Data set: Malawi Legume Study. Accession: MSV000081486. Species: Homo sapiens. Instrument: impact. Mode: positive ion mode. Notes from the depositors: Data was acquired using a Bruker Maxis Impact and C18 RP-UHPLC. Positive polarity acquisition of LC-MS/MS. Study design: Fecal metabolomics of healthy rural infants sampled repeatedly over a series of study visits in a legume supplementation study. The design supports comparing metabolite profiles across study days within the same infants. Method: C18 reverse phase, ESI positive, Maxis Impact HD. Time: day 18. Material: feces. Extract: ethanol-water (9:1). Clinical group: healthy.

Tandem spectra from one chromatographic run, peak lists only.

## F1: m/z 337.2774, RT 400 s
MAJOR (50-100%): m/z 337.2751
MINOR (0-10%): m/z 133.1053 228.1041 95.0878 136.0494 91.0453 199.1751 96.0894 162.1349 232.0751 335.0863 153.0544 263.2439 220.0809 274.0558 275.2013 296.1602 321.3322

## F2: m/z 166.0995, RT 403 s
MAJOR (50-100%): m/z 166.1002 124.0877
MODERATE (10-50%): m/z 84.9609
MINOR (0-10%): m/z 125.0661 124.1140 125.0856 107.0623 162.0105 149.1165 120.9808 163.0135 125.9870

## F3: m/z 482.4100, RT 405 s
MAJOR (50-100%): m/z 283.1785
MODERATE (10-50%): m/z 482.4071 89.0606 465.3869 480.3186 133.0845 285.1847 479.3135
MINOR (0-10%): m/z 339.3000 312.0458 284.2116 308.0987 353.2486 104.1101 109.0735 313.2845 340.3012 351.9836

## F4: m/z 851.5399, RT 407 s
MAJOR (50-100%): m/z 851.5312
MODERATE (10-50%): m/z 377.2722 805.5273 807.5599 847.5742 806.5485 378.2701 80.9522 848.5803 307.1143 539.3115 402.2500
MINOR (0-10%): m/z 678.1552 142.9517 162.0767 251.0946 803.4807 158.9704

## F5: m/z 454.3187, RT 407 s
MAJOR (50-100%): m/z 313.2775
MODERATE (10-50%): m/z 216.0697 452.3267 452.0500 83.0886 123.0448
MINOR (0-10%): m/z 219.1816 393.2521 155.0147 314.2828 407.1841 172.9699 248.1492 278.1483 107.0824 248.1733 335.1887 367.2633

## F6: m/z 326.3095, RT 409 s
MAJOR (50-100%): m/z 326.3095
MINOR (0-10%): m/z 310.3186 279.2455 95.0880 97.1023 161.0996 265.1522 107.0857 281.2207 121.1012 137.1324 309.2490 287.3174 299.2380 307.2610 107.0517 113.1344 247.1756

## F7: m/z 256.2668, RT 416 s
MAJOR (50-100%): m/z 256.2665
MODERATE (10-50%): m/z 162.1132
MINOR (0-10%): m/z 115.0760 150.0711 147.0862 107.0483 212.9970 131.9485 112.9925 149.0139 193.0647 239.0949 105.0685 125.0338 200.2047 88.0764 195.9559

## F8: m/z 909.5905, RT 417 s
MAJOR (50-100%): m/z 909.5877
MODERATE (10-50%): m/z 519.2920 781.0862
MINOR (0-10%): m/z 142.9362 863.6072 401.2180 457.2975 843.6372 906.6431 264.9758 324.2151 161.1345 135.0033 176.0311 805.5150 863.5609 905.6561 88.0497

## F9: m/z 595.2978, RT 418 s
MAJOR (50-100%): m/z 595.3005
MODERATE (10-50%): m/z 535.2758 344.1783 434.2293 536.3100 311.2967 433.1997 592.3255 109.0984
MINOR (0-10%): m/z 520.2609 144.1060 337.1085 399.7060 142.9438 87.0456 128.9560 107.0508 356.8848

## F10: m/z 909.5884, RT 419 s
MAJOR (50-100%): m/z 909.5853
MINOR (0-10%): m/z 863.5758 496.2733 343.1801 747.4846 807.5569 204.1449 481.2515 357.1881 863.4425 905.6171 455.0119 548.0656 547.3713 576.3995 283.1138 666.3752 818.5615

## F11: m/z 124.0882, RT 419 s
MAJOR (50-100%): m/z 124.0891
MINOR (0-10%): m/z 82.0666

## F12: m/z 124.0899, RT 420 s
MAJOR (50-100%): m/z 124.0890
MINOR (0-10%): m/z 83.0595 105.0449

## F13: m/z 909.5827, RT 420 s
MAJOR (50-100%): m/z 909.5839
MODERATE (10-50%): m/z 905.6229
MINOR (0-10%): m/z 863.5717 378.3480 898.2788 87.0431 261.1719 453.2469 805.5339 907.6534 399.2188 805.9689 906.6353 445.2303 530.3628 373.0098 689.4760 868.0549

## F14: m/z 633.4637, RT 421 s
MAJOR (50-100%): m/z 633.4633
MINOR (0-10%): m/z 197.0986 231.0558 365.1627 625.2995 437.2424 143.0844 378.3383 430.9178 498.2719 264.2739 533.3362 206.0471 218.8630 630.5236 612.3895 447.1756 631.5720

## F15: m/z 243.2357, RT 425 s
MAJOR (50-100%): m/z 85.1014 177.1656 167.1159 223.2132 88.0824 93.0766 174.1060 121.1029 99.1191 123.1080 95.0852
MODERATE (10-50%): m/z 151.0748 134.0138 135.1059 162.1144 206.1947 92.9661 97.1022

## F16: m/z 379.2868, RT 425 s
MAJOR (50-100%): m/z 379.2881
MODERATE (10-50%): m/z 148.1293 118.0864 135.1557 187.1691
MINOR (0-10%): m/z 131.0070 109.0708 377.1910 113.1354 317.1791 340.1718 336.1967 174.9922 199.1499 149.1085 163.1239 311.0633 257.2437

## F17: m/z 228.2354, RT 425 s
MAJOR (50-100%): m/z 228.2351
MODERATE (10-50%): m/z 189.1204
MINOR (0-10%): m/z 174.1129 123.0807 90.9782 97.1024 188.0914 177.0066 149.0650 181.9487 83.0710

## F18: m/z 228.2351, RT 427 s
MAJOR (50-100%): m/z 228.2358
MODERATE (10-50%): m/z 184.9675
MINOR (0-10%): m/z 164.9961 133.0331 167.0186 200.0982 105.0359 83.0868 222.1598 119.0029 130.0523 189.1231

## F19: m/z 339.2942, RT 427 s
MAJOR (50-100%): m/z 337.1121
MODERATE (10-50%): m/z 339.2964
MINOR (0-10%): m/z 85.0637 170.2033 165.1725 109.1026 113.0965 239.1066 277.1477 299.3551

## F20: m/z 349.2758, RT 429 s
MAJOR (50-100%): m/z 349.2774
MINOR (0-10%): m/z 347.2165 97.1060 146.1084 147.1247 247.0230 231.1425 291.2440 169.0918 234.0269 347.1495 162.0876

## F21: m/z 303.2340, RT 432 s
MAJOR (50-100%): m/z 303.2355
MINOR (0-10%): m/z 138.1016 180.0940 113.0610 244.0860 127.0741

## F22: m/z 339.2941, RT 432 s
MAJOR (50-100%): m/z 337.1102
MODERATE (10-50%): m/z 339.2980
MINOR (0-10%): m/z 337.2126 337.0740 135.1194 207.1395 331.8287 109.1002 163.0857 296.9699 111.0790 292.2649 323.2464 205.0751 167.0882 139.1111 314.9098

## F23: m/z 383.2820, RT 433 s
MAJOR (50-100%): m/z 383.2836
MODERATE (10-50%): m/z 381.1339 381.4578 381.3049 123.1195
MINOR (0-10%): m/z 350.1496 360.7361 137.1352 203.1236 368.2883 113.0968 343.3436 109.0248 148.0884 381.2242 381.1776

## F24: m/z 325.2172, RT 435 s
MAJOR (50-100%): m/z 325.2171
MINOR (0-10%): m/z 309.1924 235.0672 323.1956 225.1241 87.0483 305.2201 114.0645 197.1253 137.0562 149.0798 140.0717 278.1455 265.1774 111.1104 223.1718 254.8196 264.1224

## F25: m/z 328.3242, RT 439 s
MAJOR (50-100%): m/z 328.3245
MODERATE (10-50%): m/z 81.0700 311.2906 237.1506
MINOR (0-10%): m/z 286.1947 104.0117 109.1012 85.1024 223.1721 262.0684 192.9351 326.3809 228.1215 326.1181 129.0152 310.3216 83.0868 123.0430

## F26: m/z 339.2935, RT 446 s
MAJOR (50-100%): m/z 337.1099
MODERATE (10-50%): m/z 339.2921
MINOR (0-10%): m/z 337.0493 337.2745 337.1804 202.0937 154.1378 297.1551

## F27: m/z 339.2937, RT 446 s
MAJOR (50-100%): m/z 337.1098
MODERATE (10-50%): m/z 339.2970
MINOR (0-10%): m/z 139.1154 337.2732 294.1791 337.2524 236.0796 157.1237

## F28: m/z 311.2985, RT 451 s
MAJOR (50-100%): m/z 270.2825
MODERATE (10-50%): m/z 265.2554 271.2911 247.2434 311.2970 123.1193
MINOR (0-10%): m/z 97.1042 135.1191 139.1531 125.0940 95.0885 143.1038 99.0441 139.1104 266.2739 309.1299 248.1860 149.1352

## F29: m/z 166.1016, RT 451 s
MAJOR (50-100%): m/z 166.1018 124.0875
MODERATE (10-50%): m/z 148.0893
MINOR (0-10%): m/z 125.0872 122.0908 149.0873 137.1146 148.1136

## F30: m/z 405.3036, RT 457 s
MAJOR (50-100%): m/z 405.3022
MODERATE (10-50%): m/z 360.3282
MINOR (0-10%): m/z 361.3399 403.1969 336.1591 125.0594 360.7420 205.0223 373.0743 156.0152 339.2258 345.2387 186.9143 385.0726 166.0910 181.0883 236.1719 337.1111
